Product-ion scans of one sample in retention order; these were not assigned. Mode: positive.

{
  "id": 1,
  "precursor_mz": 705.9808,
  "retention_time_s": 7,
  "peaks": {"158.962": 5, "602.020": 21, "644.011": 100, "645.006": 7, "685.972": 9, "705.984": 16}
}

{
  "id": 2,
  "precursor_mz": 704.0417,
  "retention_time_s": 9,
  "peaks": {"80.948": 8, "602.020": 16, "603.028": 5, "644.009": 100, "645.012": 19, "657.984": 5}
}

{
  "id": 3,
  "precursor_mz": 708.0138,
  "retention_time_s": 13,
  "peaks": {"84.912": 9, "112.896": 11, "122.925": 79, "124.923": 10, "165.968": 14, "196.878": 9, "206.885": 100, "208.884": 15, "212.851": 50, "214.852": 12, "223.024": 12, "274.872": 30, "290.847": 26, "292.844": 10, "318.797": 11, "320.865": 9, "336.841": 9, "358.834": 7, "381.076": 13, "402.754": 10, "543.149": 8, "705.185": 14}
}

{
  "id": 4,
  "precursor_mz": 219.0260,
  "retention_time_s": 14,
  "peaks": {"84.081": 6, "100.075": 2, "104.107": 3, "119.035": 9, "130.085": 2, "136.061": 12, "137.045": 3, "141.065": 2, "148.062": 100, "149.063": 6, "160.062": 40, "161.062": 2, "162.077": 5, "172.098": 2, "173.096": 2, "185.080": 6, "186.076": 4, "187.084": 2, "202.109": 12}
}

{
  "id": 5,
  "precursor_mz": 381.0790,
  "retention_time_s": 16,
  "peaks": {"84.081": 13, "110.065": 7, "127.038": 9, "130.085": 18, "138.057": 8, "166.089": 6, "198.110": 11, "198.984": 10, "199.117": 6, "200.127": 8, "203.052": 100, "204.053": 6, "216.066": 7, "219.021": 7, "344.133": 10, "360.173": 7, "361.162": 8, "362.146": 15, "364.161": 8, "378.172": 13, "379.176": 13, "381.081": 26}
}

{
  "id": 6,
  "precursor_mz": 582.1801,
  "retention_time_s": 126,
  "peaks": {"139.039": 8, "151.041": 18, "152.042": 5, "181.050": 4, "285.074": 4, "303.086": 100, "304.090": 29, "558.001": 6}
}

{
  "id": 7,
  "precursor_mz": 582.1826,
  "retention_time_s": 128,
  "peaks": {"139.039": 4, "151.040": 17, "243.066": 3, "303.086": 100, "304.091": 14}
}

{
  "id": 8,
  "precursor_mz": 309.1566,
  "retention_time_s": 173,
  "peaks": {"129.026": 55, "146.032": 12, "151.038": 25, "153.054": 7, "164.047": 5, "169.054": 7, "173.051": 23, "181.049": 83, "182.053": 7, "188.045": 5, "216.040": 6, "225.075": 71, "226.081": 10, "231.064": 31, "232.066": 9, "242.054": 14, "243.063": 5, "260.068": 19, "262.064": 5, "275.092": 100, "276.095": 19, "280.122": 8}
}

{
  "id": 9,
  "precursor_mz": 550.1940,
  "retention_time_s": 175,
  "peaks": {"123.043": 2, "139.039": 4, "151.038": 14, "152.044": 3, "163.039": 3, "165.054": 2, "285.073": 3, "303.086": 100, "304.090": 20}
}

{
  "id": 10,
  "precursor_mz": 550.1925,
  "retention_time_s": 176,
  "peaks": {"123.044": 3, "139.039": 4, "151.039": 21, "152.043": 2, "181.049": 3, "193.048": 2, "285.075": 3, "303.086": 100, "304.089": 19}
}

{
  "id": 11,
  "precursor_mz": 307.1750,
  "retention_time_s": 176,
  "peaks": {"70.068": 8, "104.108": 5, "112.086": 8, "129.026": 40, "146.032": 7, "151.037": 21, "153.057": 4, "169.053": 5, "173.052": 13, "181.049": 54, "182.051": 7, "188.046": 4, "225.075": 53, "226.082": 5, "231.065": 31, "232.067": 4, "242.058": 9, "260.067": 22, "275.092": 100, "276.091": 9, "277.096": 5, "305.155": 5}
}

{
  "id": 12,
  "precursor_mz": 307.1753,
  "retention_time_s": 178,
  "peaks": {"70.066": 26, "112.086": 28, "129.026": 41, "137.059": 8, "151.038": 35, "168.046": 7, "169.051": 12, "173.051": 14, "181.049": 76, "182.053": 8, "188.045": 9, "225.076": 92, "226.079": 9, "231.064": 37, "232.070": 12, "242.056": 7, "244.107": 8, "260.067": 28, "275.091": 100, "276.094": 14, "280.126": 8, "305.157": 8}
}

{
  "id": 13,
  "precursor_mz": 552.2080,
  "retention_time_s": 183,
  "peaks": {"123.041": 2, "139.040": 6, "151.040": 20, "163.040": 3, "165.056": 2, "181.048": 4, "243.063": 3, "285.075": 4, "303.086": 100, "304.089": 24, "305.091": 4, "339.142": 2, "350.123": 6}
}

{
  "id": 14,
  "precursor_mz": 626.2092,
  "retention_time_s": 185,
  "peaks": {"297.075": 3, "315.086": 15, "316.088": 3, "394.974": 2, "416.973": 2, "456.986": 2, "476.999": 2, "477.988": 2, "478.995": 3, "479.988": 2, "540.008": 5, "541.006": 11, "542.010": 2, "559.017": 4, "560.019": 2, "622.031": 8, "623.031": 100, "624.034": 31}
}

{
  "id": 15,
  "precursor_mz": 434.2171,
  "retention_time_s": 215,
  "peaks": {"84.082": 5, "87.045": 29, "95.051": 8, "107.050": 74, "108.050": 6, "123.044": 61, "124.049": 9, "140.048": 10, "142.968": 8, "151.040": 7, "155.069": 55, "156.072": 9, "161.058": 7, "179.081": 6, "183.065": 79, "184.068": 9, "193.086": 100, "194.090": 11, "195.095": 5, "252.158": 10, "303.085": 5, "434.218": 27}
}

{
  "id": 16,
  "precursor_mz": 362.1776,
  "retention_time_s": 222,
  "peaks": {"97.030": 11, "107.049": 100, "108.053": 12, "111.043": 6, "137.060": 7, "139.074": 8, "152.057": 6, "155.035": 5, "159.080": 5, "161.059": 5, "167.072": 5, "169.049": 55, "170.054": 8, "183.064": 13, "189.093": 7, "214.143": 7, "219.101": 5, "242.139": 6, "249.112": 24, "275.091": 5, "331.096": 15, "359.092": 8}
}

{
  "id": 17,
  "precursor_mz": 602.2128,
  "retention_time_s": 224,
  "peaks": {"167.069": 17, "181.049": 7, "189.052": 12, "193.086": 5, "221.114": 4, "237.112": 5, "249.111": 100, "250.114": 15, "311.091": 4, "316.112": 4, "320.102": 4, "397.126": 11, "415.136": 8, "429.159": 5, "443.166": 10, "444.180": 14, "445.184": 66, "479.158": 6, "495.150": 6, "590.198": 16, "591.201": 4, "599.327": 4}
}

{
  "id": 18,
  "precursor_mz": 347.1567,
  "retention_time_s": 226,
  "peaks": {"84.083": 16, "107.050": 19, "122.096": 6, "131.048": 7, "136.062": 33, "148.062": 25, "178.087": 6, "181.046": 8, "185.069": 12, "204.064": 82, "207.049": 11, "216.124": 9, "222.072": 10, "242.102": 6, "255.138": 6, "267.097": 6, "267.149": 6, "285.157": 7, "309.092": 6, "345.143": 16, "345.188": 6, "347.158": 100}
}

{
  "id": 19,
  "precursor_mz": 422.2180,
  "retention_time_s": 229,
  "peaks": {"105.071": 5, "107.048": 7, "123.047": 6, "131.049": 9, "137.059": 9, "140.047": 5, "159.079": 9, "161.058": 13, "163.075": 8, "167.046": 4, "167.070": 100, "168.074": 8, "180.102": 4, "181.048": 9, "193.086": 18, "205.085": 5, "219.110": 4, "225.073": 6, "261.103": 6, "314.168": 6, "315.171": 10, "422.215": 5}
}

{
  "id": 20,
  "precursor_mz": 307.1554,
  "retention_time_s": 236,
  "peaks": {"142.065": 3, "146.059": 4, "167.061": 2, "180.102": 2, "181.049": 4, "188.070": 3, "261.102": 100, "262.106": 16, "263.110": 3}
}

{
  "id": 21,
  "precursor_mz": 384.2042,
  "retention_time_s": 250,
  "peaks": {"79.057": 9, "83.086": 9, "107.049": 13, "107.087": 11, "147.042": 9, "151.042": 12, "163.075": 10, "167.076": 15, "180.103": 10, "187.124": 16, "207.108": 12, "238.054": 12, "258.131": 13, "294.142": 13, "338.234": 11, "342.255": 11, "349.164": 11, "365.194": 14, "366.208": 10, "381.196": 15, "382.226": 11, "384.204": 100}
}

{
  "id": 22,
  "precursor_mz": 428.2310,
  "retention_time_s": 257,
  "peaks": {"95.050": 9, "136.074": 6, "156.075": 5, "180.102": 13, "193.065": 6, "194.081": 5, "206.114": 9, "208.090": 5, "217.043": 5, "232.071": 52, "240.116": 5, "288.140": 6, "297.119": 6, "302.135": 6, "340.206": 6, "344.180": 6, "356.127": 7, "383.183": 8, "425.214": 12, "425.248": 18, "426.219": 9, "428.231": 100}
}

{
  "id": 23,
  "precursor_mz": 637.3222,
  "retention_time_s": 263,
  "peaks": {"343.165": 38, "344.173": 100, "345.176": 22, "346.177": 3, "468.250": 3, "469.256": 20, "470.261": 6, "512.239": 14, "513.240": 4, "637.322": 49}
}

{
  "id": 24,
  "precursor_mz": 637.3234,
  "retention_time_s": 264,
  "peaks": {"343.165": 37, "344.173": 100, "345.176": 24, "346.180": 3, "468.246": 2, "469.257": 17, "470.261": 5, "512.238": 11, "513.242": 3, "637.323": 33}
}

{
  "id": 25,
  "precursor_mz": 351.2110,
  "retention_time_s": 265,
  "peaks": {"95.050": 6, "126.091": 7, "134.061": 6, "135.069": 10, "136.078": 9, "138.092": 5, "148.076": 38, "165.094": 5, "166.086": 46, "181.049": 6, "194.083": 14, "224.093": 6, "231.148": 17, "235.093": 15, "259.140": 12, "271.094": 7, "273.160": 8, "313.105": 13, "333.201": 15, "349.160": 21, "349.194": 11, "351.212": 100}
}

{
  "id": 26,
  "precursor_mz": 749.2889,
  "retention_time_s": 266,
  "peaks": {"148.074": 3, "151.039": 3, "180.101": 4, "181.048": 4, "202.083": 9, "291.168": 3, "303.084": 6, "305.189": 2, "315.168": 56, "316.171": 6, "317.169": 3, "325.069": 3, "327.169": 6, "413.124": 5, "465.198": 7, "466.199": 2, "617.247": 19, "618.247": 6, "624.189": 3, "664.045": 3, "747.261": 4, "749.290": 100}
}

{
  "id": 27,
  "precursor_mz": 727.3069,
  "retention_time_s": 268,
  "peaks": {"151.038": 12, "166.087": 3, "168.100": 7, "180.100": 9, "285.080": 3, "293.184": 5, "303.086": 100, "303.170": 2, "304.089": 22, "305.095": 2, "311.079": 3, "316.111": 4, "333.062": 3, "341.148": 3, "411.158": 2, "435.126": 3, "468.166": 8, "469.168": 3, "600.205": 9, "601.219": 4, "725.276": 2}
}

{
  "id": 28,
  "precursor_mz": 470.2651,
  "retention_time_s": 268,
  "peaks": {"83.086": 3, "110.071": 18, "124.077": 3, "126.092": 4, "140.069": 3, "152.070": 3, "156.076": 33, "166.086": 15, "180.102": 5, "272.153": 4, "285.158": 7, "301.157": 4, "303.174": 2, "344.172": 12, "345.180": 100, "346.124": 4, "346.185": 21, "347.186": 3, "467.264": 12, "468.260": 3, "468.305": 13, "470.264": 42}
}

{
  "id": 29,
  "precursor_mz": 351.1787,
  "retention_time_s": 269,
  "peaks": {"115.055": 7, "136.106": 7, "148.079": 11, "151.037": 10, "164.107": 33, "165.110": 7, "166.091": 11, "180.098": 9, "191.071": 7, "194.079": 22, "195.090": 8, "206.119": 26, "224.130": 10, "235.094": 100, "236.103": 12, "251.123": 15, "277.107": 19, "333.194": 13, "334.210": 9, "349.164": 16, "349.195": 19, "351.183": 54}
}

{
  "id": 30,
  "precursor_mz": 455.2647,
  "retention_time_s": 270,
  "peaks": {"84.082": 5, "126.090": 8, "163.086": 4, "165.101": 5, "180.103": 5, "271.144": 12, "288.169": 18, "289.174": 4, "301.154": 3, "323.089": 3, "330.181": 52, "331.181": 7, "365.146": 4, "375.096": 6, "377.140": 4, "393.113": 11, "435.230": 3, "435.274": 4, "452.232": 5, "452.266": 7, "453.205": 5, "453.283": 100}
}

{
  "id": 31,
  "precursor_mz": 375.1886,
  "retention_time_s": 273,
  "peaks": {"83.088": 3, "126.092": 4, "148.072": 6, "151.039": 6, "155.084": 3, "159.115": 3, "162.097": 4, "165.017": 3, "180.103": 4, "204.063": 100, "205.067": 7, "206.038": 5, "221.081": 4, "226.061": 3, "251.076": 3, "373.180": 3, "375.187": 81}
}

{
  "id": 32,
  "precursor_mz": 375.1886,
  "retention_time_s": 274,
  "peaks": {"107.085": 5, "148.073": 7, "151.038": 5, "178.058": 5, "179.069": 6, "180.103": 5, "181.052": 5, "192.098": 5, "196.090": 5, "204.063": 100, "205.064": 9, "232.095": 10, "243.064": 5, "243.100": 15, "251.076": 6, "285.154": 5, "295.092": 7, "356.278": 7, "359.182": 8, "373.132": 6, "373.170": 14, "375.187": 88}
}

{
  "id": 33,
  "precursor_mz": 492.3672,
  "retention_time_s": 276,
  "peaks": {"85.066": 4, "108.050": 4, "123.042": 5, "126.090": 6, "149.094": 4, "168.101": 4, "180.102": 13, "181.106": 5, "184.072": 38, "202.084": 19, "237.078": 5, "281.221": 4, "299.227": 6, "309.126": 4, "325.147": 7, "349.143": 5, "379.189": 4, "474.356": 100, "475.223": 4, "475.364": 46, "476.372": 9, "489.218": 4}
}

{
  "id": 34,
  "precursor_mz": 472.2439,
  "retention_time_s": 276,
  "peaks": {"108.043": 2, "124.075": 3, "168.065": 7, "180.102": 100, "181.104": 14, "303.170": 23, "304.179": 5, "345.145": 3, "347.158": 21, "348.161": 5, "469.285": 3, "470.276": 4}
}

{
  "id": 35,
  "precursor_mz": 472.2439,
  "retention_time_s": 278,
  "peaks": {"124.076": 5, "126.089": 2, "161.060": 2, "168.064": 9, "168.102": 3, "180.101": 100, "181.106": 14, "266.106": 2, "301.148": 2, "303.171": 18, "304.175": 4, "347.160": 16, "348.161": 4, "469.233": 3, "469.279": 2, "470.267": 3, "470.316": 3}
}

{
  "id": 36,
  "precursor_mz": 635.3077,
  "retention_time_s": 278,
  "peaks": {"123.044": 3, "126.090": 7, "137.059": 4, "168.101": 5, "180.102": 3, "229.158": 3, "237.107": 4, "301.155": 4, "303.141": 4, "339.138": 3, "343.129": 21, "344.128": 6, "344.170": 5, "508.208": 3, "510.223": 100, "511.228": 40, "512.228": 8, "632.237": 3, "632.288": 4, "633.228": 4, "633.304": 4, "635.309": 39}
}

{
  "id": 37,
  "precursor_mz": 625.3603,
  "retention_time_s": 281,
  "peaks": {"301.155": 7, "329.150": 3, "343.165": 8, "344.172": 20, "345.176": 4, "393.971": 3, "455.989": 2, "468.249": 49, "469.253": 18, "470.257": 3, "475.994": 3, "477.990": 5, "540.007": 14, "541.010": 3, "558.017": 4, "593.334": 43, "594.336": 17, "595.340": 3, "622.029": 100, "623.032": 24, "625.359": 2}
}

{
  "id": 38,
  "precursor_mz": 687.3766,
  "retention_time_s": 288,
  "peaks": {"166.087": 5, "168.101": 12, "180.102": 6, "267.100": 4, "270.117": 4, "305.198": 4, "343.125": 5, "391.166": 4, "395.197": 5, "436.252": 4, "437.202": 24, "438.205": 8, "560.225": 4, "562.218": 4, "562.292": 77, "563.296": 25, "564.301": 5, "668.259": 4, "684.354": 5, "685.326": 5, "685.357": 7, "687.375": 100}
}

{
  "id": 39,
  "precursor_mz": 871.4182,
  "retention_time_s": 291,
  "peaks": {"275.173": 3, "305.071": 14, "344.173": 3, "366.218": 3, "392.196": 3, "468.250": 9, "559.292": 3, "579.235": 8, "593.335": 20, "594.334": 6, "595.349": 10, "596.354": 8, "684.377": 26, "685.375": 14, "686.388": 3, "700.365": 8, "701.373": 5, "748.337": 30, "749.344": 14, "750.336": 5, "869.402": 3, "871.416": 100}
}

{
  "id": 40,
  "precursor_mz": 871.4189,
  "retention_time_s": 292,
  "peaks": {"289.154": 4, "301.155": 12, "302.159": 4, "305.066": 5, "343.162": 4, "344.174": 9, "456.159": 4, "468.250": 55, "469.256": 16, "470.261": 6, "593.333": 100, "594.337": 49, "595.342": 15, "596.337": 4, "623.244": 4, "684.379": 20, "685.381": 7, "701.368": 5, "748.338": 19, "749.340": 10, "869.394": 5, "871.421": 40}
}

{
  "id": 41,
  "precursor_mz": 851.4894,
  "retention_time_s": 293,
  "peaks": {"180.100": 8, "201.124": 4, "308.091": 4, "337.107": 3, "345.181": 3, "346.187": 3, "434.227": 3, "439.210": 3, "443.160": 3, "465.249": 3, "468.251": 4, "470.264": 21, "471.263": 3, "472.275": 3, "506.202": 4, "559.314": 3, "595.349": 100, "596.353": 45, "597.360": 9, "848.441": 4, "849.304": 6}
}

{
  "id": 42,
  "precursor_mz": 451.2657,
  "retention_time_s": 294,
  "peaks": {"110.072": 12, "126.092": 4, "128.072": 7, "156.077": 10, "161.134": 4, "168.102": 5, "191.103": 4, "227.127": 4, "255.214": 5, "273.222": 5, "309.130": 3, "335.155": 4, "335.180": 6, "393.226": 4, "406.307": 9, "407.300": 3, "430.331": 100, "431.334": 54, "432.336": 10, "433.255": 4, "449.251": 24, "451.266": 44}
}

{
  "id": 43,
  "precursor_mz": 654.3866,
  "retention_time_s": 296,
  "peaks": {"126.095": 13, "180.101": 14, "191.116": 13, "219.112": 37, "220.097": 24, "237.125": 23, "303.170": 100, "304.176": 23, "316.203": 25, "331.160": 25, "344.195": 50, "345.200": 13, "362.206": 19, "369.182": 18, "494.267": 51, "495.269": 18, "511.294": 21, "619.344": 18, "636.372": 20, "637.376": 18, "651.375": 24, "652.372": 13}
}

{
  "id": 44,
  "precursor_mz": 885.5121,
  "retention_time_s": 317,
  "peaks": {"168.100": 1, "180.102": 2, "343.166": 5, "344.170": 2, "456.236": 1, "467.240": 1, "468.252": 9, "469.247": 3, "591.320": 2, "593.335": 6, "594.336": 2, "595.341": 1, "635.336": 1, "758.423": 1, "759.408": 1, "760.426": 15, "761.431": 7, "762.419": 1, "882.509": 2, "883.377": 1, "883.496": 10, "885.514": 100}
}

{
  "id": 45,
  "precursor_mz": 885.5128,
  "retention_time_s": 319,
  "peaks": {"180.101": 12, "343.166": 14, "359.202": 5, "385.127": 5, "468.249": 11, "469.257": 6, "591.319": 5, "593.327": 21, "594.327": 5, "595.349": 9, "690.312": 5, "760.429": 17, "761.449": 5, "882.487": 5, "883.392": 6, "883.503": 25, "885.514": 100}
}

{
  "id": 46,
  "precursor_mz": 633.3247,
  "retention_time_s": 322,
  "peaks": {"107.084": 5, "126.090": 12, "131.083": 5, "297.156": 14, "299.143": 7, "303.171": 6, "315.167": 100, "316.170": 13, "329.140": 7, "341.143": 8, "343.084": 5, "347.182": 5, "383.119": 6, "499.177": 6, "565.381": 7, "590.287": 6, "593.307": 6, "617.335": 6, "630.301": 6, "630.346": 9, "631.340": 23, "633.326": 68}
}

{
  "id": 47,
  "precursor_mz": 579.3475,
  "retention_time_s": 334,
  "peaks": {"123.040": 6, "126.090": 5, "161.096": 4, "165.088": 5, "166.091": 5, "311.143": 5, "352.194": 4, "363.217": 13, "377.196": 6, "377.230": 5, "421.263": 5, "437.226": 5, "461.244": 7, "463.264": 12, "519.296": 6, "521.307": 13, "523.320": 7, "559.322": 5, "576.318": 9, "577.253": 8, "577.333": 100, "579.350": 100}
}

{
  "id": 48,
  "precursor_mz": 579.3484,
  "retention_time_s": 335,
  "peaks": {"107.087": 7, "109.099": 7, "140.067": 16, "167.104": 9, "181.106": 6, "187.111": 6, "193.085": 7, "213.116": 6, "295.138": 6, "321.094": 6, "335.181": 6, "363.214": 14, "419.236": 12, "437.246": 8, "463.259": 12, "464.272": 7, "519.287": 7, "521.305": 11, "576.309": 11, "577.251": 6, "577.331": 100, "579.348": 98}
}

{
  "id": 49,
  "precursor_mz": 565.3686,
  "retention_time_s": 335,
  "peaks": {"125.094": 5, "139.072": 4, "180.100": 11, "207.102": 4, "217.082": 4, "251.123": 6, "253.114": 5, "279.155": 4, "306.206": 5, "332.204": 3, "421.217": 4, "447.281": 9, "449.294": 6, "451.225": 3, "505.258": 4, "523.278": 4, "547.340": 3, "548.323": 4, "562.327": 12, "563.246": 8, "563.354": 90, "565.370": 100}
}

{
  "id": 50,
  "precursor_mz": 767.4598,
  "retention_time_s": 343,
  "peaks": {"154.084": 5, "180.064": 7, "180.100": 6, "275.177": 6, "290.182": 6, "303.170": 100, "304.174": 21, "305.176": 6, "332.186": 84, "333.185": 28, "350.196": 45, "351.199": 10, "457.270": 16, "472.243": 6, "475.285": 13, "622.349": 23, "623.346": 10, "624.354": 6, "747.433": 6, "749.442": 14, "750.451": 6, "765.399": 7}
}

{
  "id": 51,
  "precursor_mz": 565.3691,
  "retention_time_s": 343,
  "peaks": {"105.071": 3, "107.087": 3, "111.081": 4, "123.082": 5, "129.096": 4, "155.105": 3, "175.076": 3, "177.053": 3, "251.126": 6, "289.150": 5, "293.134": 4, "295.154": 3, "351.176": 5, "447.273": 9, "505.305": 4, "507.332": 4, "547.368": 3, "562.269": 3, "562.339": 12, "563.268": 12, "563.354": 100, "565.369": 86}
}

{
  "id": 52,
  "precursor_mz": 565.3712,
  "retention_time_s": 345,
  "peaks": {"119.086": 3, "126.092": 4, "168.098": 3, "177.055": 3, "225.107": 5, "249.142": 3, "251.128": 9, "253.150": 4, "263.127": 3, "265.142": 4, "279.152": 5, "305.137": 5, "307.153": 4, "421.251": 4, "447.272": 3, "505.317": 4, "506.311": 4, "548.367": 4, "562.339": 18, "563.253": 5, "563.351": 98, "565.372": 100}
}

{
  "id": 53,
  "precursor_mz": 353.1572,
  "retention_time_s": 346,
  "peaks": {"81.070": 8, "91.054": 7, "105.070": 8, "123.117": 5, "133.102": 7, "145.099": 7, "151.114": 8, "159.116": 6, "171.117": 7, "185.133": 12, "199.152": 5, "229.924": 6, "351.207": 9, "353.156": 100}
}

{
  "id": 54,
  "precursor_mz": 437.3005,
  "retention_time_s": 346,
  "peaks": {"93.071": 3, "97.102": 4, "125.097": 4, "133.102": 3, "140.066": 3, "141.093": 3, "151.108": 3, "153.089": 5, "181.051": 3, "204.175": 27, "249.149": 4, "267.206": 32, "275.201": 3, "276.195": 26, "292.223": 3, "319.194": 6, "321.222": 5, "339.225": 12, "358.133": 3, "374.270": 4, "417.224": 5, "435.271": 100}
}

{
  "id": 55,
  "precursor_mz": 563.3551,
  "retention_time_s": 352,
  "peaks": {"177.053": 4, "213.109": 4, "219.105": 3, "227.131": 9, "231.116": 3, "245.137": 6, "249.144": 4, "271.144": 3, "305.171": 3, "361.229": 4, "371.145": 3, "397.225": 3, "401.226": 4, "420.235": 5, "421.250": 3, "433.244": 4, "447.267": 5, "505.308": 7, "545.336": 4, "560.330": 7, "561.337": 47, "563.356": 100}
}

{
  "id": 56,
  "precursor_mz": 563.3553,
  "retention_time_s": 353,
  "peaks": {"93.071": 3, "153.092": 5, "165.091": 3, "171.101": 3, "177.055": 4, "189.107": 4, "227.127": 14, "237.103": 4, "273.156": 12, "291.170": 9, "349.210": 4, "397.221": 4, "445.257": 4, "447.267": 6, "448.269": 4, "449.252": 3, "505.308": 4, "546.300": 4, "560.329": 9, "561.211": 3, "561.338": 56, "563.357": 100}
}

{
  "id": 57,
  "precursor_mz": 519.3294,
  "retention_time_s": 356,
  "peaks": {"95.087": 3, "126.095": 4, "147.118": 4, "165.091": 4, "180.102": 4, "191.107": 5, "193.121": 5, "245.152": 4, "319.152": 4, "363.217": 6, "403.210": 5, "405.236": 4, "449.246": 3, "461.246": 4, "467.267": 4, "499.304": 3, "501.328": 6, "516.259": 5, "516.306": 4, "517.228": 5, "517.312": 34, "519.327": 100}
}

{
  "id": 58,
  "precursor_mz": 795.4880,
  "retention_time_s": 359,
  "peaks": {"129.091": 4, "227.123": 4, "301.157": 7, "303.169": 100, "304.174": 20, "353.187": 4, "360.217": 89, "361.222": 18, "362.221": 5, "378.226": 62, "379.227": 17, "485.305": 18, "486.306": 5, "503.314": 26, "504.316": 11, "545.192": 4, "777.475": 11, "778.475": 5, "792.413": 5, "792.471": 7, "793.361": 5, "793.424": 8}
}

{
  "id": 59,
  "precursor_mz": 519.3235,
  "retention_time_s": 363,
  "peaks": {"131.086": 8, "133.100": 6, "145.103": 8, "161.135": 8, "175.109": 6, "191.110": 10, "205.124": 6, "213.162": 6, "221.150": 7, "245.123": 6, "279.129": 7, "293.103": 6, "317.212": 6, "331.190": 6, "361.195": 8, "413.230": 6, "431.248": 8, "465.254": 11, "501.310": 10, "503.333": 11, "517.309": 57, "519.328": 100}
}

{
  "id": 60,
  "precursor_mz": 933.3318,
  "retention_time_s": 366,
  "peaks": {"177.053": 6, "469.243": 3, "563.222": 4, "739.282": 7, "740.275": 2, "931.420": 3, "931.475": 3, "933.331": 100}
}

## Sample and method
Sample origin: Homo sapiens
Acquired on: maXis
Study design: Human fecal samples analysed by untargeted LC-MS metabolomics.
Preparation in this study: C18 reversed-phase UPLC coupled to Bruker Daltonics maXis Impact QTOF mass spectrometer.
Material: feces
Method: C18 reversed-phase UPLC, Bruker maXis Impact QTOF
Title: ONR - Human- QTOF
